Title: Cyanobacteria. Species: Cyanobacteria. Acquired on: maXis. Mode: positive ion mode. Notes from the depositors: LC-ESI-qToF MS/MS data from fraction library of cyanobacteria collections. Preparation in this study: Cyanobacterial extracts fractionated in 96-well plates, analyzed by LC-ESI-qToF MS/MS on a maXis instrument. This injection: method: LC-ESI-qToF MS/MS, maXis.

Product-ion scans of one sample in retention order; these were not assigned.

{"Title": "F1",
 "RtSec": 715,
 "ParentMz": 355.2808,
 "peaks": {"187.0551": 192, "210.2279": 79, "250.1833": 76, "286.9799": 82, "289.1824": 91, "295.1595": 60, "319.1779": 89, "353.2679": 70, "355.2829": 1000}}

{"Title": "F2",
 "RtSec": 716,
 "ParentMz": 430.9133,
 "peaks": {"90.9757": 62, "137.1354": 71, "158.9621": 183, "165.9317": 79, "226.0842": 79, "226.9508": 1000, "227.9536": 126, "228.9571": 94, "250.0129": 65, "289.1751": 75, "331.1791": 91, "343.1831": 70, "362.9313": 73, "363.9471": 102, "415.2514": 135, "429.2453": 109, "429.2779": 92, "429.3159": 212}}

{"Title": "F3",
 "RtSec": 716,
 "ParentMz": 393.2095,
 "peaks": {"149.0242": 37, "158.9688": 26, "226.9525": 89, "229.1107": 27, "242.2477": 37, "254.2825": 33, "305.8156": 38, "307.2757": 32, "324.1639": 29, "346.0057": 44, "349.3122": 43, "352.3989": 37, "369.9938": 33, "391.1903": 51, "393.2092": 1000}}

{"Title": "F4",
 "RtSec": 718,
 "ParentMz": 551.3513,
 "peaks": {"147.9958": 47, "254.2813": 57, "268.2982": 53, "270.2839": 42, "273.0526": 41, "451.2433": 53, "455.2219": 42, "465.2470": 67, "469.2048": 42, "481.2736": 144, "483.2604": 43, "485.7827": 42, "508.5452": 1000, "509.5478": 257, "510.5519": 104, "510.6852": 42, "548.5944": 44, "551.3512": 566}}

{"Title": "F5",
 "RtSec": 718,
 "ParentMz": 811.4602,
 "peaks": {"158.9639": 195, "226.9503": 693, "232.8948": 166, "265.9630": 361, "329.0352": 182, "333.9448": 259, "352.2494": 160, "362.9284": 271, "401.9340": 224, "430.9177": 204, "469.9245": 166, "556.2198": 268, "575.0440": 153, "583.2469": 172, "584.3979": 153, "587.4812": 169, "809.5631": 220, "811.4593": 1000}}

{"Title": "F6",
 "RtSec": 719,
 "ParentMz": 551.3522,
 "peaks": {"121.0869": 61, "158.9666": 52, "254.2876": 52, "298.6747": 64, "303.1404": 59, "321.9751": 52, "329.7605": 59, "385.4270": 54, "401.9485": 53, "450.5003": 52, "481.2683": 230, "482.2675": 78, "499.2593": 60, "508.5439": 1000, "509.5447": 299, "510.5414": 127, "549.3562": 52, "551.3558": 714}}

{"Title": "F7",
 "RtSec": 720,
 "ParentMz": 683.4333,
 "peaks": {"143.0383": 52, "158.9672": 49, "171.0571": 54, "201.0382": 54, "226.9524": 137, "239.1014": 63, "313.2986": 58, "341.0185": 67, "342.9803": 48, "391.2111": 47, "409.1260": 47, "497.8053": 50, "501.2482": 49, "520.5779": 61, "613.3374": 110, "640.4833": 50, "681.4402": 53, "683.4357": 1000}}

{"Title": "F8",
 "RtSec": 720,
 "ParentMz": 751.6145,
 "peaks": {"226.9498": 218, "291.2253": 94, "346.1464": 83, "362.9377": 94, "376.8704": 83, "469.9294": 128, "511.2695": 90, "582.4030": 86, "685.4479": 83, "705.4302": 88, "710.3602": 83, "743.9655": 83, "747.8519": 134, "748.8602": 84, "749.4177": 108, "749.4971": 211, "749.5381": 88, "751.6154": 1000}}

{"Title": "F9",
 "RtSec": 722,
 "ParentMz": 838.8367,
 "peaks": {"226.9495": 1000, "294.9385": 117, "362.9297": 333, "372.9553": 98, "430.9157": 370, "431.9176": 146, "498.9076": 101, "537.9077": 160, "566.8875": 295, "634.8696": 235, "638.4136": 90, "644.4133": 90, "702.8635": 479, "703.8629": 194, "770.8450": 227, "772.4710": 132, "835.4696": 84, "838.8378": 288}}

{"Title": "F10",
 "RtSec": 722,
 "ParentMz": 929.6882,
 "peaks": {"158.9624": 108, "226.9472": 116, "265.9628": 76, "362.9265": 101, "390.2199": 82, "433.0938": 74, "433.2637": 86, "494.5580": 196, "495.5712": 156, "536.6068": 79, "592.2573": 76, "746.8893": 117, "796.7791": 96, "859.5243": 136, "860.5452": 71, "925.6974": 88, "927.6106": 85, "929.6901": 1000}}

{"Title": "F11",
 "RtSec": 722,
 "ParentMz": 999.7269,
 "peaks": {"226.9496": 301, "362.9318": 204, "391.1050": 120, "401.9720": 99, "435.2794": 105, "494.5666": 1000, "495.5711": 381, "496.5797": 130, "510.5460": 99, "550.3263": 105, "557.9019": 105, "664.4424": 126, "692.7958": 103, "862.4788": 101, "863.4885": 99, "887.6055": 99, "996.7507": 132, "999.7326": 501}}

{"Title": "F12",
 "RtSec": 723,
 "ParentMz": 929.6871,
 "peaks": {"158.9664": 26, "226.9504": 71, "255.2260": 28, "265.9662": 69, "284.2570": 26, "430.9274": 26, "442.3293": 33, "482.5330": 49, "494.5636": 102, "495.5693": 65, "566.8931": 30, "846.1096": 26, "860.5254": 41, "864.7572": 34, "866.7861": 27, "926.7257": 35, "927.6929": 28, "929.6892": 1000}}

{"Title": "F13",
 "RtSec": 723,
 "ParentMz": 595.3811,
 "peaks": {"184.9067": 96, "226.9505": 146, "270.9651": 88, "294.9330": 88, "362.9286": 98, "366.4274": 90, "394.8967": 90, "467.5425": 94, "477.0102": 115, "525.2845": 475, "525.3510": 115, "526.3541": 123, "530.5103": 102, "553.3419": 146, "592.6378": 137, "593.3224": 96, "593.3533": 161, "595.3814": 1000}}

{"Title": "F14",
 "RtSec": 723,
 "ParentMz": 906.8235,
 "peaks": {"158.9611": 139, "226.9509": 1000, "294.9383": 188, "335.1453": 113, "362.9219": 328, "430.9094": 211, "566.8961": 220, "575.2614": 234, "583.2682": 115, "637.3947": 139, "702.8657": 239, "770.8551": 200, "837.4603": 181, "837.5083": 156, "841.4845": 117, "902.7155": 205, "903.5595": 395, "904.5761": 132}}

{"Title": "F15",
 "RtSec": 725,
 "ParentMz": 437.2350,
 "peaks": {"205.0794": 34, "236.9825": 24, "252.8699": 20, "271.0107": 33, "301.1738": 33, "304.2199": 32, "320.8539": 31, "352.1857": 33, "371.1614": 55, "374.2936": 35, "406.2204": 27, "423.4433": 24, "434.2318": 31, "434.2867": 40, "434.3658": 27, "435.2403": 20, "435.2881": 49, "437.2356": 1000}}

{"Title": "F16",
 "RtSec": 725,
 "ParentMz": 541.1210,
 "peaks": {"135.0041": 75, "209.0689": 75, "226.9523": 78, "253.0840": 81, "266.9615": 83, "268.9765": 78, "270.3198": 75, "291.1887": 99, "306.9790": 89, "403.9691": 73, "455.1914": 83, "501.3459": 68, "505.1075": 86, "521.1475": 70, "534.0643": 84, "537.6280": 118, "538.5971": 179, "541.1221": 1000}}

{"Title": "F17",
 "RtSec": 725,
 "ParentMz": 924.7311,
 "peaks": {"226.9535": 1000, "255.2309": 942, "256.2359": 518, "283.2639": 503, "311.2865": 669, "362.9211": 468, "430.9070": 518, "469.9506": 439, "494.5690": 942, "522.6031": 503, "523.5927": 403, "650.8462": 597, "755.5399": 403, "770.8553": 432, "921.5673": 388, "922.0076": 928, "922.7760": 425, "924.7277": 914}}

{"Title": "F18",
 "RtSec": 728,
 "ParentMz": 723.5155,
 "peaks": {"140.0853": 79, "226.9512": 88, "270.9843": 82, "286.3152": 81, "362.9070": 75, "363.9276": 79, "397.2805": 84, "430.9157": 84, "467.2781": 79, "641.3593": 100, "657.3622": 222, "685.4317": 367, "686.4297": 122, "719.8101": 121, "720.8334": 107, "721.4197": 91, "721.4720": 134, "723.5147": 1000}}

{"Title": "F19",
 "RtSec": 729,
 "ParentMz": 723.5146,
 "peaks": {"163.0340": 89, "226.9530": 103, "335.2504": 63, "362.9252": 72, "419.2742": 121, "445.2970": 78, "467.2745": 105, "468.2725": 90, "470.2438": 67, "473.7938": 59, "684.6674": 65, "685.4369": 440, "686.4387": 145, "687.9761": 63, "719.8236": 122, "720.8489": 75, "721.4359": 64, "723.5143": 1000}}

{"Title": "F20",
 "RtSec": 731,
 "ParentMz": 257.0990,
 "peaks": {"195.1336": 56, "213.0041": 54, "255.1147": 70, "257.0985": 1000}}

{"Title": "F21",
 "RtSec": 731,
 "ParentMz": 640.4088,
 "peaks": {"129.0586": 120, "199.0922": 126, "226.9535": 123, "228.1297": 137, "228.9515": 123, "275.1153": 134, "301.1777": 140, "339.3337": 129, "353.9100": 129, "446.0708": 131, "569.3187": 366, "573.3655": 142, "573.4512": 131, "582.8547": 123, "637.4061": 293, "637.4725": 137, "638.3956": 193, "640.4075": 1000}}

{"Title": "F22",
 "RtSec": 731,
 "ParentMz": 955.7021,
 "peaks": {"158.9637": 102, "215.1327": 108, "216.9317": 87, "226.9496": 270, "242.9245": 92, "243.9389": 80, "311.2939": 80, "345.0180": 90, "352.9082": 97, "362.9273": 99, "430.9113": 80, "444.3281": 88, "522.5931": 283, "558.2685": 92, "698.2229": 81, "885.8807": 83, "953.6733": 113, "955.7028": 1000}}

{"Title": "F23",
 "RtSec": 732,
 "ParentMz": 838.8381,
 "peaks": {"158.9644": 259, "226.9519": 1000, "227.9566": 94, "362.9258": 153, "430.9086": 179, "431.9246": 88, "435.2878": 75, "481.3189": 74, "566.8900": 216, "634.8734": 185, "682.6288": 90, "702.8624": 407, "703.8632": 88, "771.4852": 103, "772.5079": 84, "773.4871": 91, "773.5287": 72, "838.8353": 84}}

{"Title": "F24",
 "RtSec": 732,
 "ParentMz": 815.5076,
 "peaks": {"135.0070": 92, "144.0804": 92, "226.9532": 214, "232.0029": 82, "335.2619": 84, "392.8862": 95, "430.9153": 241, "442.8737": 94, "589.4717": 95, "610.8008": 90, "645.3755": 92, "734.5341": 99, "746.5027": 94, "811.4614": 146, "812.4734": 171, "813.6434": 264, "813.8373": 94, "815.5110": 1000}}

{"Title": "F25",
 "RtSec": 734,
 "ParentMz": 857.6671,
 "peaks": {"158.9630": 495, "207.1052": 150, "226.9501": 603, "283.2591": 156, "304.0674": 163, "385.8835": 147, "401.9318": 156, "441.2981": 212, "442.3057": 153, "447.9099": 160, "494.6662": 156, "605.9061": 173, "628.4495": 150, "634.5333": 147, "702.8581": 179, "759.8682": 150, "795.5319": 160, "857.6652": 1000}}

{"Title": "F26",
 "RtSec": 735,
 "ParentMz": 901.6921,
 "peaks": {"226.9522": 1000, "241.1865": 93, "284.2680": 104, "294.9348": 120, "362.9266": 99, "430.9138": 130, "452.5213": 97, "466.5335": 110, "467.5346": 101, "494.5628": 97, "498.8974": 122, "535.1926": 106, "575.2745": 207, "634.8773": 120, "837.4695": 130, "838.4852": 135, "897.6251": 97, "898.5198": 101}}

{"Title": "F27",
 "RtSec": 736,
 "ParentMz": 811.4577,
 "peaks": {"117.0929": 165, "139.0534": 147, "148.1075": 147, "150.1247": 216, "158.9640": 150, "212.0614": 165, "226.9508": 344, "251.1979": 141, "255.0038": 141, "270.9894": 141, "340.1229": 153, "537.9007": 245, "555.2159": 365, "583.2468": 353, "590.3657": 150, "809.5299": 201, "809.5936": 180, "811.4622": 1000}}

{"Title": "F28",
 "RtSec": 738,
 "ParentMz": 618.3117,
 "peaks": {"299.0244": 92, "315.0572": 1000, "316.0595": 234, "317.0550": 514, "318.0559": 88, "333.0676": 395, "334.0688": 69, "335.0661": 256, "336.0693": 64, "521.2228": 662, "522.2269": 239, "523.2238": 338, "524.2228": 94, "562.2493": 54, "577.2869": 714, "578.2861": 260, "579.2847": 361, "580.2873": 101}}

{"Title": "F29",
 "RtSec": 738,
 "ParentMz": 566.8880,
 "peaks": {"158.9634": 583, "218.2765": 87, "226.9497": 748, "261.1325": 97, "267.1814": 103, "294.9398": 270, "362.9279": 1000, "430.9122": 502, "510.6046": 93, "520.5841": 171, "521.6036": 109, "522.5555": 226, "549.5563": 103, "563.3542": 93, "564.3609": 141, "564.6476": 107, "565.3457": 159, "565.3830": 133}}

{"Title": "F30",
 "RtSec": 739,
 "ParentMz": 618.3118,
 "peaks": {"297.1000": 54, "299.0254": 133, "315.0555": 1000, "316.0592": 166, "317.0552": 460, "318.0549": 61, "333.0660": 791, "334.0715": 89, "335.0645": 225, "521.2222": 809, "522.2241": 289, "523.2177": 330, "562.2507": 74, "564.2501": 51, "577.2852": 677, "578.2869": 276, "579.2825": 357, "580.2862": 172}}
